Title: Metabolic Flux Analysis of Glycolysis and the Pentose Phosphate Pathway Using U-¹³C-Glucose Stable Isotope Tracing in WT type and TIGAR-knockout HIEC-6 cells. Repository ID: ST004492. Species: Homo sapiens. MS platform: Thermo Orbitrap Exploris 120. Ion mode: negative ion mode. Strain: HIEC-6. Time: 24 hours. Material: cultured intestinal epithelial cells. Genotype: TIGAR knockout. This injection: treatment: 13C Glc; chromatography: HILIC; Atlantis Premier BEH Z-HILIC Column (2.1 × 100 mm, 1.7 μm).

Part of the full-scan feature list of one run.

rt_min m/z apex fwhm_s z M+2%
4.92 116.9286 1.1e7 2 - -
4.94 134.8948 2.7e6 1 - -
4.95 116.9286 1.2e7 3 - -
4.97 194.9058 1.3e7 4 - -
4.99 116.9286 1.1e7 1 - -
5.00 134.8948 2.9e6 1 - -
5.00 141.0169 3.6e6 3 - -
5.03 116.9286 1.3e7 5 - -
5.04 214.0486 2.2e7 1 1 1
5.04 217.0586 5.0e6 1 - -
5.05 214.0486 3.4e7 2 1 1
5.05 217.0586 7.6e6 2 1 1
5.05 313.9739 5.9e6 2 1 3
5.08 194.9058 1.6e7 14 1 1
5.08 195.9058 2.5e6 28 1 -
5.11 141.0170 3.0e6 15 - -
5.11 116.9286 1.1e7 2 - -
5.13 134.8948 3.1e6 1 - -
5.17 234.9758 3.4e6 33 - -
5.21 116.9286 1.2e7 6 - -
5.22 306.0766 3.3e6 3 1 5
5.22 216.8538 2.2e6 10 - -
5.22 134.8948 3.8e6 1 - -
5.25 116.9286 1.1e7 1 - -
5.30 545.0707 4.4e6 3 1 5
5.30 134.8947 4.0e6 2 - -
5.30 550.0874 3.3e6 3 1 3
5.30 100.9336 2.8e6 1 - -
5.30 148.0526 2.6e6 1 - -
5.31 100.9336 2.1e7 1 - -
5.32 183.9707 2.2e7 1 1 2
5.32 151.0626 3.6e6 1 - -
5.32 216.8538 3.0e6 2 - -
5.32 165.9602 7.0e6 1 1 -
5.32 101.9338 3.0e6 1 - -
5.32 185.9774 1.1e7 3 - -
5.32 315.0810 2.7e6 2 - -
5.32 133.0521 2.2e6 1 - -
5.33 146.0459 8.7e7 2 1 -
5.33 148.0526 4.0e7 2 - -
